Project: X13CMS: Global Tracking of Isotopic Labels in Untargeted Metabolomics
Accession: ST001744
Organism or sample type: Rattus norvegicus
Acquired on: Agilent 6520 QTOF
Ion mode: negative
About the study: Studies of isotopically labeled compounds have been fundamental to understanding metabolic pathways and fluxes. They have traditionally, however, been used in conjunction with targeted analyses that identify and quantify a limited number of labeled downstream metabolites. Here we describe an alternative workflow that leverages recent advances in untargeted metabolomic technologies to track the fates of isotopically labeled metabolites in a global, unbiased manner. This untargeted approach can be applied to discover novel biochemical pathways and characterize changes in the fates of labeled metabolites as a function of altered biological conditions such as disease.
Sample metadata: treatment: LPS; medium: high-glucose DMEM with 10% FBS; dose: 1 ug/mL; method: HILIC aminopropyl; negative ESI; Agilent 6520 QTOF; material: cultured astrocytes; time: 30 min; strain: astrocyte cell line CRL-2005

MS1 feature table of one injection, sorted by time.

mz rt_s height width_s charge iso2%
318.971 963 2.5e3 17 - -
208.933 964 6.1e3 128 - -
178.049 966 2.2e3 16 - -
333.096 970 2.3e3 18 - -
239.923 973 7.6e3 46 - -
210.929 974 3.0e3 129 - -
131.052 977 2.2e3 14 - -
248.042 978 6.3e3 140 - -
274.054 978 4.5e3 112 - -
417.997 979 6.3e3 20 1 21
288.066 979 5.4e3 134 - -
328.960 980 7.8e3 25 1 48
304.063 980 5.6e3 53 - -
564.991 980 2.7e3 17 - -
286.975 980 2.2e3 19 - -
466.120 981 3.2e3 44 - -
330.078 981 2.3e3 32 - -
352.117 982 3.6e3 11 - -
276.051 982 3.1e3 18 - -
216.079 982 2.9e3 86 - -
543.011 982 2.8e3 14 - -
521.029 982 2.5e3 15 - -
218.035 982 2.3e3 8 - -
184.025 983 5.0e3 23 - -
475.955 983 4.8e3 17 - -
166.027 983 4.5e3 18 - -
174.043 983 3.2e3 15 - -
290.065 983 2.2e3 34 - -
127.050 984 7.2e3 23 - -
241.920 984 5.6e3 39 - -
297.881 984 4.0e3 45 - -
388.915 984 3.3e3 28 - -
477.952 984 2.6e3 19 - -
240.020 984 2.3e3 9 - -
238.024 985 7.3e3 10 - -
273.124 985 5.6e3 13 2 -
222.132 985 4.8e3 23 - -
299.878 985 4.4e3 44 - -
163.999 985 4.2e3 19 - -
446.873 985 4.0e3 22 - -
